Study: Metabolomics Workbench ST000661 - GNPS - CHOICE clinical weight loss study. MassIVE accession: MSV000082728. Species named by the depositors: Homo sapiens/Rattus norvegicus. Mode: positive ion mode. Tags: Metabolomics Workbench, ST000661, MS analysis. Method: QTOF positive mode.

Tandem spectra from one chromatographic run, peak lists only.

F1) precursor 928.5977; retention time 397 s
(184.0729, 14), (732.2662, 4), (734.5706, 100), (928.6016, 25)

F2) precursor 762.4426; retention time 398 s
(125.0000, 3), (184.0735, 100), (185.0764, 27), (186.0782, 10), (760.1785, 5), (760.5833, 4)

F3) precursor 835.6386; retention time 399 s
(125.0003, 6), (184.0739, 100), (185.0760, 32), (832.9572, 17)

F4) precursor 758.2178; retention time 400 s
(184.0723, 100)

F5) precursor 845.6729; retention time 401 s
(125.0000, 7), (184.0726, 45), (184.8526, 3), (506.3587, 9), (524.3664, 6), (550.3303, 9), (651.5295, 5), (797.5166, 5), (834.6003, 100), (845.6714, 39)

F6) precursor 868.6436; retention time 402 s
(184.0732, 12), (683.6044, 5), (810.6006, 100), (810.6470, 7), (868.6459, 7)

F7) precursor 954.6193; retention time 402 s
(184.0725, 11), (760.5849, 100), (954.6145, 22)

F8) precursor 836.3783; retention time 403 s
(124.9994, 4), (184.0731, 100), (185.0756, 26), (186.0767, 8), (833.9328, 3), (833.9644, 3)

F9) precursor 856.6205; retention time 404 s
(146.9809, 4), (651.5318, 9), (673.5150, 90), (797.5083, 100), (853.8614, 4)

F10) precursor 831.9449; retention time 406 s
(184.0732, 74), (506.3676, 8), (508.3611, 9), (526.3195, 8), (527.3214, 12), (648.5684, 7), (649.5088, 10), (772.5690, 8), (810.6024, 92), (811.6022, 100)

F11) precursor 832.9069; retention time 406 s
(146.9814, 6), (489.2363, 3), (627.5344, 9), (649.5174, 100), (773.5107, 98), (829.9377, 3)

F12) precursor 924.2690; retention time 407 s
(267.0000, 17), (281.0520, 43), (341.0353, 37), (355.0713, 31), (371.1020, 31), (371.1259, 3), (429.0897, 64), (445.1244, 29), (810.6131, 9), (924.2754, 100)

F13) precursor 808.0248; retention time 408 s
(86.0963, 4), (125.0011, 15), (166.0620, 5), (184.0734, 100), (506.3605, 5), (603.5441, 5), (786.6052, 63), (787.5999, 10), (787.6291, 12), (788.5854, 7)

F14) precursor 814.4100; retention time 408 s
(125.0005, 6), (184.0730, 100), (185.0757, 39), (186.0778, 38), (187.0811, 8)

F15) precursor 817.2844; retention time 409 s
(184.0809, 9), (506.3553, 100), (633.5486, 17)

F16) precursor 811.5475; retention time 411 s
(86.0984, 3), (125.0004, 8), (184.0739, 100), (185.0761, 36), (809.0342, 17)

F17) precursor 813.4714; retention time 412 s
(124.9992, 4), (184.0736, 100), (185.0767, 31), (186.0784, 18), (811.0292, 3), (811.6085, 14)

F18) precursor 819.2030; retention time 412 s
(184.0732, 15), (810.6050, 100)

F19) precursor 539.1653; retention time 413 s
(281.0517, 18), (282.0523, 27), (283.0483, 29), (284.0497, 26), (329.9648, 8), (417.0381, 13), (418.0348, 19), (506.1053, 41), (522.1404, 25), (539.1652, 100)

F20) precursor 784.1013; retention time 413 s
(166.0671, 6), (184.0734, 100), (185.0781, 10), (784.1033, 10)

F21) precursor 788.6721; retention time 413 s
(125.0002, 3), (184.0736, 100), (185.0762, 36), (186.0775, 15), (786.1019, 10)

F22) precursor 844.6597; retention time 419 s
(184.0731, 16), (786.6011, 100)

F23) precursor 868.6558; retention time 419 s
(184.0731, 11), (810.6014, 100), (868.6536, 17)

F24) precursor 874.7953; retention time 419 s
(184.0744, 2), (575.5057, 31), (576.5105, 4), (577.5191, 32), (600.5020, 3), (601.5189, 32), (603.5366, 4), (689.6436, 3), (815.4999, 11), (874.7850, 100)

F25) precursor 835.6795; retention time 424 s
(184.0733, 100), (185.0759, 12), (651.5360, 5), (652.5345, 22), (776.5301, 30), (832.9467, 6)

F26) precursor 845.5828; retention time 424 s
(184.0733, 31), (185.0785, 5), (580.5491, 4), (640.5788, 4), (785.5820, 9), (786.5565, 27), (787.6045, 29), (787.6483, 5), (836.6174, 100), (837.6157, 90)

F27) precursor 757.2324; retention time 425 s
(252.2719, 26), (264.2690, 100), (282.2799, 14)

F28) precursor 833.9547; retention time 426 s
(146.9817, 6), (184.0735, 68), (184.0882, 16), (650.5164, 46), (650.5468, 8), (651.5269, 12), (774.5110, 100), (774.5408, 4), (822.6392, 22), (822.6705, 9)

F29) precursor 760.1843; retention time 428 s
(125.0037, 5), (184.0743, 100), (185.0797, 5), (389.2960, 10), (736.4742, 5)

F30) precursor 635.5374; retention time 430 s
(534.5142, 63), (534.5370, 21), (579.4872, 87), (607.5078, 100)

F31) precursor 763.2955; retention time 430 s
(124.9999, 5), (184.0732, 100), (185.0758, 9), (761.1815, 5)

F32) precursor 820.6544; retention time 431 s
(184.0732, 24), (762.6023, 100)

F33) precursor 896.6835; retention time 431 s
(184.0732, 11), (838.6325, 100), (896.6839, 14)

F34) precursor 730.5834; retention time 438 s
(337.2764, 8), (338.2792, 19), (339.2822, 9), (339.2943, 4), (392.2899, 7), (393.3025, 7), (394.2960, 11), (589.5555, 100)

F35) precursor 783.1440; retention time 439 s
(184.0740, 100), (201.0430, 7), (395.0805, 45), (427.4861, 5), (480.7975, 6), (579.5178, 12), (589.0687, 72), (783.1367, 50)

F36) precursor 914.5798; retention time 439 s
(184.0740, 17), (195.0359, 29), (579.5351, 100), (720.5538, 60), (720.5781, 14), (817.6272, 5), (850.6093, 5), (850.6373, 6), (914.5862, 96)

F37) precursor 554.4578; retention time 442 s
(147.1137, 4), (175.1513, 3), (215.1775, 4), (369.3531, 100), (536.5396, 21), (554.4515, 35)

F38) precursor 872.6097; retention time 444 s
(184.0729, 5), (573.4824, 3), (575.5026, 8), (599.5068, 5), (601.5168, 2), (689.5557, 12), (813.5446, 15), (814.6310, 30), (855.7360, 4), (872.6207, 100)

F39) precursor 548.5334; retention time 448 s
(264.2670, 90), (278.2827, 20), (518.5404, 16), (548.5374, 100)

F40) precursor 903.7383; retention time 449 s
(601.5185, 2), (602.5283, 4), (603.5360, 5), (604.5408, 10), (605.5428, 2), (606.5610, 3), (818.6118, 1), (821.6606, 5), (886.7986, 2), (903.7444, 100)

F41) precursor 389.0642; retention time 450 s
(116.9685, 33), (134.9787, 4), (195.0362, 100), (371.0541, 17), (389.0647, 5)

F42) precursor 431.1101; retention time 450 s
(116.9681, 19), (134.9774, 5), (152.9870, 4), (195.0362, 72), (237.0830, 100)

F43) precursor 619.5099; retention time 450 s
(297.1432, 7), (297.1597, 2), (314.2788, 2), (315.2767, 2), (506.2580, 3), (563.2982, 3), (563.4444, 12), (563.4707, 1), (601.5065, 4), (619.5133, 100)

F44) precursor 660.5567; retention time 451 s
(135.1161, 14), (243.2090, 12), (337.2793, 69), (339.2968, 11), (363.2892, 54), (417.3829, 20), (625.5206, 58), (642.5411, 20), (643.5424, 55), (660.5511, 100)

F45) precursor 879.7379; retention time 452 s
(578.5208, 1), (579.5493, 1), (580.5307, 2), (599.5080, 1), (638.5758, 1), (685.4290, 3), (762.5718, 3), (821.6505, 14), (876.9254, 3), (879.7428, 100)

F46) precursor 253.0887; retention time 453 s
(59.0641, 41), (114.9521, 3), (116.9685, 76), (134.9790, 7), (152.9887, 3), (195.0360, 100), (253.0920, 8)

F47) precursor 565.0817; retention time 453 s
(195.0354, 24), (268.9548, 4), (310.9969, 5), (329.0092, 15), (353.0460, 4), (371.0538, 100), (565.0826, 8)

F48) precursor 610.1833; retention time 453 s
(147.0667, 3), (221.0844, 11), (266.9985, 9), (281.0507, 10), (353.9500, 4), (355.0717, 53), (400.9869, 6), (415.0376, 5), (489.0533, 3), (610.1865, 100)

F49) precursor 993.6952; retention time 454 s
(184.0757, 17), (401.1937, 4), (787.5620, 4), (799.6699, 100), (846.6529, 9), (993.7101, 19)

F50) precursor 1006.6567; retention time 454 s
(265.1616, 5), (468.2505, 12), (570.3174, 12), (686.4147, 5), (788.4883, 12), (788.5319, 6), (811.6108, 3), (812.6077, 17), (904.5903, 5), (1006.6553, 100)

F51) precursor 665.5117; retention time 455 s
(440.2089, 4), (441.2095, 4), (495.2650, 5), (496.2701, 11), (497.2744, 16), (552.3326, 8), (553.3353, 17), (608.3945, 5), (609.3994, 24), (665.5052, 100)

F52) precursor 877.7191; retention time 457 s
(184.0696, 4), (575.5105, 5), (577.5178, 6), (578.5210, 20), (603.5342, 4), (604.5328, 11), (685.4187, 4), (809.6603, 4), (818.5482, 4), (877.7230, 100)

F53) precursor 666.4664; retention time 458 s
(441.2001, 14), (496.2700, 8), (497.2721, 18), (498.2773, 21), (553.3586, 6), (554.3403, 20), (610.3990, 14), (610.4286, 7), (648.6268, 7), (666.4687, 100)

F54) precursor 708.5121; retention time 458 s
(439.2142, 6), (495.2659, 31), (551.3227, 25), (575.5058, 14), (607.3880, 59), (663.4298, 5), (663.4501, 18), (663.4750, 12), (706.6455, 5), (708.5074, 100)

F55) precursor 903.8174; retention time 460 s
(602.5236, 23), (603.5217, 22), (603.5616, 8), (604.5437, 53), (605.3529, 6), (606.5508, 4), (623.5120, 4), (806.6421, 37), (821.6895, 4), (903.8212, 100)

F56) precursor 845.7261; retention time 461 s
(184.0731, 18), (652.5947, 19), (776.5912, 16), (787.6071, 4), (787.6697, 100), (835.6648, 9), (845.7218, 18)

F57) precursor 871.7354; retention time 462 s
(184.0736, 18), (813.6860, 100), (871.7383, 14)

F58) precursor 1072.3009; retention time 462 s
(223.0617, 5), (341.0129, 8), (355.0685, 17), (371.0967, 14), (429.0856, 17), (445.1082, 6), (445.1519, 6), (503.0932, 6), (1037.2854, 8), (1072.3079, 100)

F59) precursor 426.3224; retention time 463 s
(118.9229, 1), (136.9272, 3), (162.9462, 17), (184.0744, 2), (222.0160, 3), (264.2665, 11), (374.3814, 2), (404.3200, 1), (417.3136, 24), (426.3220, 100)

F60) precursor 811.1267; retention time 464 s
(184.0728, 17), (616.1768, 15), (617.1790, 100), (626.5876, 3), (627.5880, 17), (751.5826, 27), (790.6262, 5)

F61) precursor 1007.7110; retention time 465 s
(184.0733, 12), (813.6124, 4), (813.6848, 100), (1007.7144, 33)

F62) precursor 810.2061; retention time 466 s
(616.1765, 99), (810.2045, 100)

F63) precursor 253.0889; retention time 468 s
(59.0639, 41), (88.9368, 3), (114.9510, 4), (116.9681, 73), (134.9782, 6), (152.9887, 3), (195.0357, 100), (253.0879, 8)

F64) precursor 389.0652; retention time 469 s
(116.9685, 33), (134.9786, 4), (195.0361, 100), (371.0537, 20), (389.0639, 5)

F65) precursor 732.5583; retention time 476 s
(175.1439, 3), (184.0782, 4), (243.2089, 4), (250.1792, 3), (313.2803, 2), (346.2025, 3), (364.2150, 20), (369.3533, 28), (591.5607, 5), (732.5601, 100)

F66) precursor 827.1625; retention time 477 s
(184.0729, 15), (262.2528, 2), (529.8445, 2), (627.5835, 3), (630.6227, 3), (633.1669, 3), (766.6085, 7), (767.6084, 6), (797.6142, 4), (827.1646, 100)

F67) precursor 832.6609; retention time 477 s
(184.0733, 14), (185.0779, 1), (446.3411, 1), (577.5262, 1), (627.5405, 1), (649.5128, 13), (773.5070, 11), (803.1204, 2), (830.0869, 2), (832.6688, 100)

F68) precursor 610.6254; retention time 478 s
(135.1152, 6), (239.2377, 12), (311.2908, 9), (313.2713, 7), (313.2870, 13), (575.5023, 6), (577.5156, 100), (577.5396, 6)

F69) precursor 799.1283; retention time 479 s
(217.0168, 59), (393.0351, 11), (409.7830, 5), (411.0457, 100), (587.0545, 21), (605.0764, 43), (781.0463, 6), (781.1221, 9)

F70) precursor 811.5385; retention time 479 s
(184.0728, 29), (185.0773, 4), (217.0171, 47), (617.1813, 12), (617.5115, 100), (631.6243, 5), (793.6763, 14)

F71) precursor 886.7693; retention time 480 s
(86.0982, 6), (577.5145, 7), (587.5064, 2), (589.5151, 7), (601.5200, 5), (815.7183, 6), (823.6494, 3), (827.5688, 3), (828.7041, 5), (886.7751, 100)

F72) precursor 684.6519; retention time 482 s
(207.0332, 8), (221.0819, 12), (266.9993, 11), (281.0528, 8), (282.2776, 12), (341.0176, 52), (355.0698, 31), (429.0899, 76), (666.6400, 50), (684.6482, 100)

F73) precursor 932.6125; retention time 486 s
(219.1738, 44), (255.1390, 26), (311.2038, 17), (821.6740, 12), (835.6754, 37), (837.6655, 13), (837.7051, 10), (876.5510, 21), (876.5862, 15), (932.6216, 100)

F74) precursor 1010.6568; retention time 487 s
(184.0723, 13), (815.7038, 13), (816.7051, 100), (1010.6607, 75)

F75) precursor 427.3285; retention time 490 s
(162.9460, 20), (184.0772, 2), (185.1156, 3), (217.0196, 3), (222.0204, 11), (264.2700, 17), (286.1911, 3), (295.2075, 3), (418.3214, 35), (427.3274, 100)

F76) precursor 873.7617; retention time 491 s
(184.0726, 19), (576.5044, 5), (654.6210, 5), (778.6108, 5), (815.7019, 100), (873.7676, 27)

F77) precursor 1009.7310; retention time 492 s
(184.0733, 14), (815.7017, 100), (1009.7338, 22)

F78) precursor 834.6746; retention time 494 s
(184.0730, 3), (392.3887, 1), (518.8615, 1), (614.6237, 4), (632.6325, 5), (693.6208, 1), (794.5771, 1), (805.1397, 6), (832.0366, 1), (834.6772, 100)

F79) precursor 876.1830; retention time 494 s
(576.5092, 16), (578.5253, 8), (602.5241, 18), (778.6099, 12), (779.6078, 8), (816.6386, 12), (837.6885, 32), (838.6907, 34), (846.1669, 36), (876.1805, 100)

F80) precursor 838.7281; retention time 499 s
(654.6157, 7), (655.6194, 49), (778.6100, 9), (779.6127, 100), (836.0242, 5)

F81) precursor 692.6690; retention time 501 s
(59.0662, 17), (59.0780, 3), (616.6024, 19), (628.5988, 9), (656.6087, 27), (692.6616, 100)

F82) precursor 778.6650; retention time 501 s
(193.0135, 9), (221.0462, 21), (473.3344, 39), (479.3703, 19), (654.6074, 8), (725.6148, 6), (725.6414, 6), (743.6153, 100), (761.6539, 11), (778.6564, 61)

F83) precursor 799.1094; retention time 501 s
(217.0182, 55), (252.2681, 8), (264.2672, 32), (411.0473, 100), (587.0463, 13), (587.0678, 19), (605.0753, 39), (614.6261, 6), (781.0756, 5), (799.1011, 16)

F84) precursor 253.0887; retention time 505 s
(59.0636, 44), (114.9521, 4), (116.9683, 83), (134.9776, 7), (152.9899, 3), (195.0357, 100), (253.0888, 9)

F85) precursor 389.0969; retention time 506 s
(116.9686, 33), (134.9789, 5), (195.0361, 100), (371.0545, 19)

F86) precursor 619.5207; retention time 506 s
(243.0999, 5), (252.2603, 10), (252.2754, 25), (264.2700, 100)

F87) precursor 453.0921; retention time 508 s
(217.0165, 27), (217.0291, 15), (259.0658, 100), (259.0919, 3), (453.0937, 28)

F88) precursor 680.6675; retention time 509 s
(59.0644, 15), (381.3017, 12), (383.3147, 60), (407.3178, 100), (409.3329, 12), (575.5059, 84), (663.4534, 37), (670.5980, 11), (670.6204, 15), (680.6623, 72)

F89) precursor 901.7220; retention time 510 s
(195.0348, 5), (599.5010, 6), (601.5193, 39), (602.5212, 80), (603.5363, 22), (604.5385, 39), (621.4889, 6), (883.6143, 6), (884.7838, 18), (901.7279, 100)

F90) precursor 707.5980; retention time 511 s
(59.0642, 3), (165.0897, 15), (231.1403, 5), (320.2304, 4), (408.3222, 5), (410.3328, 8), (429.3797, 19), (445.3695, 9), (647.3526, 6), (707.5938, 100)

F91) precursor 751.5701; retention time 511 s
(282.2816, 2), (283.2859, 2), (369.3498, 2), (370.3656, 5), (383.2206, 13), (749.2014, 1), (749.2555, 1), (751.5656, 100)

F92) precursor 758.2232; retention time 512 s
(147.0655, 3), (207.0325, 2), (221.0841, 4), (281.0512, 19), (341.0179, 8), (355.0702, 6), (415.0366, 6), (429.0898, 10), (503.1085, 16), (758.2229, 100)

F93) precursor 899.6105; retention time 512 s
(195.0361, 67), (599.5047, 23), (600.5070, 33), (601.5146, 22), (601.5441, 9), (602.5200, 61), (855.7317, 8), (881.6028, 19), (882.7755, 17), (899.6079, 100)

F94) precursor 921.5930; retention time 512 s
(217.0171, 4), (359.2195, 5), (727.5625, 100), (921.6028, 45)

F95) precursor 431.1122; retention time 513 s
(116.9683, 18), (134.9778, 5), (195.0358, 64), (237.0827, 100), (431.1078, 6)

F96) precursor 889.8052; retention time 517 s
(59.0638, 5), (576.4984, 4), (589.5195, 3), (590.5196, 4), (592.5414, 2), (602.5213, 2), (604.5408, 2), (804.5669, 3), (880.7400, 8), (889.7973, 100)

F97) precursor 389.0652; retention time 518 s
(116.9680, 32), (134.9786, 5), (195.0358, 100), (371.0539, 16), (389.0648, 5)

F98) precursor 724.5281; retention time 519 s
(147.1181, 8), (282.2749, 6), (319.2317, 8), (369.3527, 18), (370.3571, 31), (371.3598, 32), (650.6375, 11), (689.5772, 5), (707.5069, 15), (724.5353, 100)

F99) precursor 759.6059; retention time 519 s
(59.0668, 8), (184.0726, 100), (185.0742, 13), (281.0528, 8), (503.3206, 9), (757.2230, 4)

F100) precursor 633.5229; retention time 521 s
(151.0770, 1), (219.1689, 2), (219.1794, 5), (250.2496, 3), (252.2777, 9), (264.2706, 39), (282.2769, 3), (311.1655, 4), (367.2201, 7), (633.5247, 100)

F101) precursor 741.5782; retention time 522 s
(59.0620, 1), (359.2199, 12), (727.5640, 15), (741.5754, 100)

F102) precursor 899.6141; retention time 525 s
(116.9687, 5), (195.0356, 92), (599.5019, 27), (600.5081, 50), (601.5212, 41), (602.5224, 78), (864.7374, 4), (882.7614, 36), (896.9654, 4), (899.6122, 100)

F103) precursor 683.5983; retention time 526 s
(165.0901, 7), (189.0893, 7), (191.1062, 7), (205.1250, 5), (231.1375, 5), (427.3569, 37), (445.3685, 34), (579.5316, 5), (665.6650, 16), (683.5964, 100)

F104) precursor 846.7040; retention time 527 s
(184.0731, 17), (547.4733, 55), (548.4767, 6), (549.4855, 100), (573.4900, 61), (575.5037, 65), (601.5193, 58), (661.6047, 5), (811.7084, 4), (829.7243, 17)

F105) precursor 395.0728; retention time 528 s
(98.9397, 6), (140.9869, 12), (195.0330, 4), (201.0435, 100), (219.0541, 5), (232.9787, 3), (395.0738, 65)

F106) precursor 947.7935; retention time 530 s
(59.0645, 2), (503.3721, 12), (575.4957, 1), (600.5074, 1), (603.5186, 1), (757.5383, 2), (862.7109, 2), (877.7293, 7), (944.7728, 1), (947.7950, 100)

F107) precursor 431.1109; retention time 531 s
(116.9682, 16), (134.9792, 4), (195.0361, 61), (237.0832, 100), (431.1134, 7)

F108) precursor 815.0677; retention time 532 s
(340.9080, 5), (427.0114, 53), (603.0311, 100), (621.0401, 98), (797.0604, 80), (815.0719, 51)

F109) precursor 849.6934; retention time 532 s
(549.4883, 11), (550.4916, 15), (551.5017, 8), (552.5031, 14), (575.5002, 25), (576.5057, 63), (578.5208, 10), (604.5367, 8), (655.6560, 7), (849.6935, 100)

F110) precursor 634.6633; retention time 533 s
(252.2660, 6), (253.2722, 7), (264.2682, 73), (265.2718, 100), (266.2745, 35), (282.2776, 9), (283.2813, 17), (604.6297, 8), (616.6293, 42), (632.6448, 4)

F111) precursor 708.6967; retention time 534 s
(59.0640, 15), (264.2652, 1), (409.3304, 7), (411.3464, 2), (435.3460, 3), (575.5002, 4), (603.5364, 5), (632.6279, 3), (706.4523, 1), (708.6963, 100)

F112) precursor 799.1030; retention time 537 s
(217.0178, 52), (393.0385, 4), (411.0463, 100), (587.0571, 11), (605.0751, 33), (781.0837, 4), (799.1007, 14)

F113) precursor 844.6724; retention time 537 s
(184.0733, 7), (195.0350, 100), (545.4570, 7), (547.4714, 62), (549.4880, 7), (573.4876, 14), (599.5029, 28), (601.5167, 8), (827.7217, 16), (844.6766, 83)

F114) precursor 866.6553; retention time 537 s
(184.0739, 3), (217.0170, 8), (547.4726, 5), (672.6282, 100), (866.6562, 50)

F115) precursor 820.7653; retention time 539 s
(519.4350, 6), (521.4557, 46), (523.4724, 72), (547.4712, 100), (549.4858, 32), (575.5038, 97), (577.5168, 9), (603.5331, 24), (785.6728, 4), (803.7039, 9)

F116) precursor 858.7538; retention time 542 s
(116.9679, 6), (184.0715, 18), (195.0351, 100), (551.4974, 5), (561.4832, 8), (575.4994, 13), (599.5115, 6), (646.6553, 7), (798.4647, 6), (841.7357, 6)

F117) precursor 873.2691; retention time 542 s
(263.2342, 7), (573.4829, 28), (575.5030, 100), (599.5020, 45), (601.5175, 38), (602.5274, 7), (813.0906, 6), (855.7263, 55), (856.7393, 18), (873.2725, 5)

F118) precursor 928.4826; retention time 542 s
(59.0628, 4), (195.0392, 4), (655.5057, 2), (843.4061, 3), (843.4311, 5), (870.4202, 5), (893.7301, 3), (901.4666, 12), (928.4790, 100)
